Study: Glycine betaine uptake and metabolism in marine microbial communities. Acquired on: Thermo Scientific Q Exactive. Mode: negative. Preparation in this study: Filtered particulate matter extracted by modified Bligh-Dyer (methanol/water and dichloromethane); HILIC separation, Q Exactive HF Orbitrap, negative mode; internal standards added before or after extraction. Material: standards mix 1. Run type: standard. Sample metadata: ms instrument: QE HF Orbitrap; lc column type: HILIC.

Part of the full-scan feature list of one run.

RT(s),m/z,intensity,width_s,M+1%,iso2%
912,206.9522,2.0e5,86,-,-
912,100.0393,1.1e5,12,-,-
913,112.9982,1.6e5,8,-,-
913,199.1699,1.4e5,12,-,-
914,272.9248,1.5e5,11,-,-
915,61.0052,2.1e5,10,-,-
915,216.0889,2.0e5,13,-,-
915,265.9102,9.4e4,8,-,-
916,120.0557,6.3e5,9,-,-
916,130.0402,6.2e5,7,-,-
916,171.0670,5.6e5,10,-,-
916,134.0351,5.3e5,14,-,-
916,118.0400,4.8e5,10,-,-
916,186.0781,4.4e5,10,-,-
916,187.0619,3.0e5,5,-,-
916,202.0732,2.5e5,21,-,-
916,146.0715,2.4e5,13,-,-
916,119.0241,2.2e5,10,-,-
916,160.0509,2.2e5,23,-,-
916,173.0462,1.5e5,19,-,-
916,162.9594,1.2e5,14,-,-
916,87.0188,9.5e4,9,-,-
917,82.0287,6.7e5,10,-,-
917,121.0509,6.1e5,16,-,-
917,61.0170,5.9e5,9,-,-
917,82.0399,5.5e5,9,-,-
917,157.0512,5.4e5,10,-,-
917,159.0669,5.3e5,14,-,-
917,150.0665,4.9e5,10,-,-
917,108.0192,4.8e5,11,-,-
917,175.0620,4.5e5,10,-,-
917,95.0240,4.4e5,9,-,-
917,147.0668,4.3e5,9,-,-
917,111.0553,4.3e5,8,-,-
917,133.0511,4.2e5,10,-,-
917,124.0507,3.9e5,16,-,-
917,97.0396,3.7e5,9,-,-
917,162.0666,3.7e5,10,-,-
917,93.0083,2.9e5,10,-,-
917,161.0462,2.8e5,13,-,-
917,184.0624,2.4e5,7,-,-
917,116.0244,1.8e5,13,-,-
917,146.0352,1.8e5,6,-,-
917,186.9329,1.8e5,36,-,-
917,139.0504,1.8e5,12,-,-
917,120.0193,1.6e5,11,-,-
917,104.0244,1.5e5,9,-,-
917,201.0779,1.5e5,10,-,-
917,158.0467,1.4e5,7,-,-
917,203.0934,1.2e5,6,-,-
918,60.9573,2.4e5,5,-,-
918,190.9744,2.3e5,87,-,-
918,134.9810,1.9e5,68,-,-
918,111.0189,1.7e5,12,-,-
918,215.0740,1.1e5,16,-,-
919,135.0555,1.9e5,9,-,-
919,134.0715,1.5e5,9,-,-
919,191.0572,1.4e5,10,-,-
919,164.0822,1.1e5,12,-,-
919,135.0303,9.8e4,7,-,-
919,243.1001,9.4e4,10,-,-
919,88.0392,8.9e4,6,-,-
920,198.0782,2.3e5,59,-,-
921,107.0240,4.3e5,15,-,-
921,121.0397,3.3e5,8,-,-
921,149.0460,3.1e5,17,-,-
921,99.0189,2.2e5,21,-,-
921,96.0556,1.6e5,12,-,-
921,198.9557,1.5e5,31,-,-
921,96.0080,1.4e5,22,-,-
922,132.9834,6.2e5,135,-,-
922,129.0547,1.9e5,25,-,-
922,214.0809,9.3e4,12,-,-
922,81.0446,6.1e5,16,-,-
922,110.0349,4.3e5,9,-,-
922,125.0347,3.5e5,10,-,-
922,114.0186,2.3e5,19,-,-
922,246.9300,1.9e5,88,-,-
922,74.0235,1.7e5,22,-,-
922,72.0080,1.5e5,8,-,-
923,210.0592,1.5e5,7,-,-
924,80.0106,1.3e5,5,-,-
925,140.9647,4.5e5,114,-,-
925,61.0274,2.8e5,7,-,-
926,226.0543,1.9e5,17,-,-
926,213.0890,1.3e5,27,-,-
927,174.9738,1.2e5,9,-,-
928,61.0095,1.8e5,7,-,-
928,216.0888,1.4e5,8,-,-
928,165.0775,1.3e5,7,-,-
929,61.0270,3.5e5,23,-,-
929,60.9743,1.9e5,19,-,-
930,60.9789,2.4e5,22,-,-
931,60.9474,2.5e5,89,-,-
932,256.9468,1.5e5,19,-,-
933,256.9113,8.5e4,5,-,-
934,161.0461,1.2e5,10,-,-
936,227.9977,2.1e5,19,-,-
937,226.0542,1.7e5,24,-,-
937,94.0286,1.2e5,9,-,-
938,61.0050,2.6e5,12,-,-
938,63.9995,1.6e5,8,-,-
939,134.9809,1.8e5,33,-,-
940,125.0346,1.9e5,13,-,-
940,99.0188,1.8e5,20,-,-
940,88.0029,1.5e5,44,-,-
940,96.9686,1.1e5,6,-,-
941,198.0782,2.2e5,6,-,-
941,119.0241,1.6e5,20,-,-
941,215.0739,1.5e5,20,-,-
942,138.0187,1.3e5,9,-,-
942,100.0030,9.5e4,5,-,-
943,60.9669,6.3e5,10,-,-
943,173.0826,2.1e5,27,-,-
943,65.9972,2.0e5,20,-,-
943,146.0351,1.9e5,17,-,-
943,116.0244,1.8e5,17,-,-
943,74.0235,1.7e5,13,-,-
943,202.0731,1.6e5,15,-,-
943,216.0890,1.6e5,5,-,-
943,190.0729,1.5e5,6,-,-
943,152.0459,1.4e5,13,-,-
943,228.0889,1.3e5,9,-,-
944,214.0810,1.5e5,8,-,-
944,322.9184,1.2e5,6,-,-
945,199.1699,1.6e5,12,-,-
946,114.9352,2.9e5,19,-,-
946,114.0186,2.3e5,21,-,-
946,93.0083,2.3e5,28,-,-
946,87.0188,9.7e4,16,-,-
948,214.9335,1.1e5,7,-,-
949,61.0052,2.3e5,12,-,-
949,63.9995,1.8e5,15,-,-
949,116.9334,1.7e5,64,-,-
949,61.0099,1.6e5,7,-,-
949,173.0085,1.5e5,5,-,-
949,80.0106,1.5e5,23,-,-
950,74.0235,1.6e5,34,-,-
950,265.9102,1.3e5,7,-,-
951,133.9841,2.1e5,24,-,-
951,139.9372,1.6e5,13,-,-
952,227.9941,2.3e5,36,-,-
952,280.9058,2.1e5,66,-,-
953,61.0028,4.5e5,5,-,-
953,272.9247,1.5e5,26,-,-
956,60.9669,4.5e5,13,-,-
956,110.0430,1.1e5,14,-,-
957,117.9276,1.3e5,9,-,-
959,199.1700,9.9e4,7,-,-
960,99.0189,2.4e5,18,-,-
960,60.9474,2.1e5,7,-,-
960,72.0080,1.2e5,13,-,-
961,61.0360,2.3e5,13,-,-
963,198.9556,1.4e5,20,-,-
964,90.0086,5.7e5,9,-,-
964,61.0170,5.4e5,6,-,-
964,119.0241,2.0e5,18,-,-
964,89.0133,1.9e5,8,-,-
964,161.0461,1.5e5,8,-,-
965,138.0187,1.4e5,20,-,-
965,60.9787,2.4e5,20,-,-
965,112.9982,1.2e5,6,-,-
966,60.9670,5.7e5,7,-,-
966,76.9902,4.0e5,285,-,-
966,137.0347,2.1e5,36,-,-
966,191.0933,1.7e5,11,-,-
966,152.0457,1.6e5,14,-,-
967,101.0233,2.1e5,42,-,-
967,87.0188,1.2e5,8,-,-
968,172.9762,3.1e5,122,-,-
968,60.9734,2.2e5,25,-,-
968,129.0547,1.4e5,38,-,-
968,89.0233,1.2e5,19,-,-
968,111.9364,1.2e5,9,-,-
969,88.0029,1.8e5,34,-,-
969,272.9245,1.5e5,7,-,-
970,100.0393,1.2e5,10,-,-
970,198.9558,8.8e4,7,-,-
971,61.0360,2.3e5,13,-,-
971,123.9011,9.4e4,7,-,-
972,61.0270,4.1e5,45,-,-
972,133.9841,1.5e5,7,-,-
973,146.0715,2.6e5,20,-,-
973,80.0106,1.3e5,6,-,-
974,136.0507,6.6e5,4,-,-
974,163.0618,6.4e5,4,-,-
974,92.0243,6.4e5,4,-,-
974,134.0350,5.8e5,4,-,-
974,150.0665,5.8e5,7,-,-
974,133.0510,5.6e5,7,-,-
974,159.0668,5.0e5,6,-,-
974,123.0554,4.4e5,6,-,-
974,95.0240,4.2e5,6,-,-
974,66.0086,4.1e5,11,-,-
974,86.0236,3.7e5,23,-,-
974,162.0665,3.7e5,9,-,-
974,138.0663,3.6e5,7,-,-
974,186.0781,3.6e5,7,-,-
974,147.0668,3.5e5,5,-,-
974,124.0506,2.9e5,7,-,-
974,198.0781,2.5e5,10,-,-
974,173.0825,2.4e5,14,-,-
974,108.0192,2.4e5,5,-,-
974,116.0243,2.3e5,5,-,-
974,96.0080,2.1e5,40,-,-
974,111.0189,1.8e5,18,-,-
974,166.0615,1.6e5,11,-,-
974,293.1763,8.5e4,11,-,-
975,157.0512,6.7e5,9,-,-
975,90.0086,5.6e5,7,-,-
975,175.0620,5.5e5,6,-,-
976,60.9566,3.6e5,66,-,-
976,61.0044,2.5e5,16,-,-
976,226.0542,1.9e5,20,-,-
976,246.9299,1.2e5,20,-,-
976,265.9101,8.7e4,6,-,-
979,168.9604,1.5e5,25,-,-
979,60.9669,4.9e5,13,-,-
979,114.9352,3.5e5,18,-,-
979,227.9964,2.3e5,15,-,-
979,249.9703,1.6e5,8,-,-
979,63.9995,1.6e5,21,-,-
979,177.0775,1.1e5,5,-,-
980,134.0351,4.7e5,5,-,-
980,107.0433,2.8e5,14,-,-
981,61.0273,3.6e5,8,-,-
981,124.0507,2.4e5,8,-,-
981,99.0188,1.8e5,5,-,-
981,190.0729,1.3e5,9,-,-
981,111.0189,1.2e5,9,-,-
982,131.0816,4.1e5,25,-,-
982,61.9986,2.0e5,7,-,-
982,107.9331,9.2e4,5,-,-
985,284.2681,8.5e4,7,-,-
986,61.0268,3.0e5,20,-,-
987,60.9665,6.8e5,8,-,-
987,114.9351,3.1e5,7,-,-
987,161.0924,2.1e5,30,-,-
988,131.0354,6.1e5,5,-,-
988,121.0509,5.0e5,6,-,-
988,162.0666,2.9e5,5,-,-
988,107.0239,2.4e5,8,-,-
988,189.0778,2.4e5,7,-,-
988,123.9011,1.5e5,11,-,-
988,199.1698,1.1e5,15,-,-
992,280.9056,1.9e5,15,-,-
992,158.0075,1.7e5,30,-,-
992,213.0728,1.4e5,8,-,-
993,245.0331,1.2e5,7,-,-
994,114.9352,3.6e5,24,-,-
996,339.9047,2.0e5,19,-,-
996,116.9334,2.0e5,59,-,-
996,74.0235,1.3e5,15,-,-
998,337.9065,4.5e5,41,-,-
998,89.0232,1.2e5,12,-,-
999,103.9978,1.9e5,12,-,-
1001,120.0557,5.8e5,8,-,-
1001,122.0346,5.2e5,5,-,-
1001,226.0541,1.7e5,9,-,-
1001,61.0096,1.5e5,13,-,-
1004,60.9474,2.6e5,16,-,-
1004,227.9953,1.9e5,27,-,-
1004,143.9147,1.8e5,18,-,-
1005,99.9247,1.4e5,13,-,-
1006,186.0781,3.5e5,8,-,-
1006,246.9300,1.5e5,52,-,-
1006,112.9981,1.4e5,11,-,-
1006,138.0188,1.4e5,16,-,-
1006,131.0354,4.7e5,12,-,-
1006,159.0668,3.3e5,4,-,-
1006,133.9841,1.5e5,6,-,-
1006,87.0188,1.1e5,21,-,-
1007,139.9372,1.2e5,25,-,-
1008,149.0460,2.3e5,19,-,-
1008,161.0923,1.0e5,7,-,-
1010,134.0350,5.7e5,4,-,-
1010,82.0287,5.5e5,11,-,-
1010,122.0349,5.1e5,12,-,-
1010,108.0192,4.5e5,11,-,-
1010,138.0664,3.2e5,11,-,-
1010,177.0776,2.1e5,22,-,-
1011,114.0186,1.8e5,28,-,-
1012,61.0271,3.5e5,15,-,-
1013,280.9056,1.6e5,8,-,-
1014,134.9720,1.1e5,11,-,-
1015,107.0240,4.9e5,9,-,-
1015,123.0554,4.8e5,8,-,-
1015,150.0664,4.7e5,11,-,-
1015,124.0507,3.4e5,8,-,-
1015,157.0512,3.3e5,18,-,-
1015,97.0396,3.1e5,5,-,-
1015,162.0666,3.0e5,22,-,-
1015,109.9409,2.9e5,36,-,-
1015,110.0349,2.6e5,15,-,-
1015,121.0397,2.3e5,15,-,-
1015,147.0668,2.3e5,20,-,-
1015,60.9786,2.2e5,32,-,-
1015,99.0189,2.2e5,12,-,-
1015,245.0334,1.0e5,8,-,-
1015,154.9714,9.7e4,7,-,-
1016,61.0097,2.0e5,7,-,-
1018,60.9474,2.4e5,16,-,-
1018,61.0032,2.2e5,13,-,-
1018,256.9469,1.3e5,8,-,-
1018,199.1699,1.2e5,7,-,-
1019,224.8777,1.4e5,11,-,-
1019,111.9364,1.4e5,31,-,-
1020,60.9667,4.0e5,8,-,-
1020,99.9247,1.3e5,12,-,-
1021,186.9328,2.4e5,54,-,-
1021,129.0547,2.0e5,43,-,-
1022,184.9374,6.0e5,73,-,-
1022,227.9909,2.3e5,41,-,-
1022,72.0079,1.4e5,8,-,-
1023,133.9842,1.9e5,13,-,-
1024,213.0728,1.7e5,63,-,-
1026,103.9979,1.4e5,15,-,-
1027,280.9058,1.1e5,8,-,-
1028,107.0240,6.8e5,4,-,-
1028,95.0240,6.3e5,5,-,-
1028,175.0619,5.8e5,4,-,-
1028,134.0351,5.8e5,6,-,-
1028,82.0399,4.9e5,5,-,-
1028,123.0554,4.8e5,6,-,-
1028,110.0349,4.7e5,6,-,-
1028,111.0553,4.4e5,6,-,-
1028,108.0192,3.9e5,6,-,-
1028,137.0347,3.2e5,22,-,-
1028,138.0663,3.2e5,5,-,-
1028,74.0235,2.5e5,32,-,-
1028,168.9604,1.7e5,48,-,-
1028,112.9982,1.4e5,17,-,-
1029,139.9372,1.5e5,16,-,-
1029,123.9010,1.0e5,6,-,-
1030,60.8696,6.5e5,20,-,-
1031,192.9759,1.5e5,49,-,-
1031,206.9523,1.4e5,7,-,-
1032,63.9995,1.6e5,14,-,-
1032,199.1700,1.4e5,9,-,-
1033,87.0188,1.3e5,15,-,-
1033,60.9572,3.1e5,9,-,-
1033,226.0542,1.4e5,20,-,-
1033,85.0283,1.3e5,8,-,-
1033,107.9330,1.1e5,14,-,-
1035,120.0557,6.8e5,4,-,-
1035,157.0512,6.7e5,5,-,-
1035,134.0351,6.7e5,4,-,-
1035,130.0401,6.7e5,5,-,-
1035,159.0668,6.4e5,9,-,-
1035,105.0447,6.4e5,4,-,-
1035,90.0086,6.4e5,7,-,-
1035,171.0669,6.3e5,4,-,-
1035,118.0400,6.0e5,6,-,-
1035,150.0665,5.9e5,4,-,-
1035,133.0510,5.4e5,4,-,-
1035,147.0668,4.1e5,4,-,-
1035,186.0781,4.0e5,6,-,-
1035,162.0665,3.6e5,17,-,-
1035,121.0397,3.6e5,24,-,-
1035,189.0777,3.3e5,12,-,-
1035,202.0730,3.1e5,6,-,-
1035,160.0508,3.0e5,6,-,-
1035,198.0782,3.0e5,12,-,-
1035,187.0619,2.7e5,15,-,-
1035,144.0559,2.6e5,16,-,-
1037,138.0187,1.3e5,27,-,-
1039,133.9842,1.5e5,36,-,-
1040,214.0808,1.1e5,12,-,-
1043,100.0393,9.5e4,13,-,-
1044,60.9671,3.6e5,7,-,-
1044,129.0911,2.1e5,145,-,-
1044,198.9557,9.9e4,7,-,-
1045,134.9720,9.7e4,7,-,-
1046,156.9423,1.6e5,53,-,-
1046,146.0715,1.5e5,10,-,-
1046,138.0188,1.2e5,5,-,-
1048,125.0347,1.9e5,20,-,-
1049,190.9744,1.8e5,17,-,-
1049,72.0079,1.4e5,20,-,-
1052,256.9472,1.0e5,9,-,-
1053,60.8695,6.4e5,4,-,-
1053,61.0359,2.8e5,17,-,-
1053,187.0620,1.8e5,16,-,-
1053,133.0398,1.1e5,6,-,-
1053,138.0187,1.1e5,8,-,-
1055,192.9631,1.6e5,22,-,-
1055,161.0460,1.2e5,20,-,-
1056,214.0804,1.7e5,9,-,-
1056,226.0543,1.4e5,20,-,-
1056,173.0462,1.4e5,17,-,-
1057,120.9713,6.1e5,75,-,-
1058,60.9781,2.6e5,17,-,-
1058,123.9010,1.7e5,30,-,-
1058,198.0782,1.5e5,14,-,-
1058,184.0068,1.0e5,10,-,-
1059,60.8696,5.9e5,11,-,-
1059,134.0350,5.0e5,6,-,-
1059,60.9672,4.3e5,17,-,-
1059,90.0086,2.7e5,16,-,-
1059,160.0508,1.6e5,20,-,-
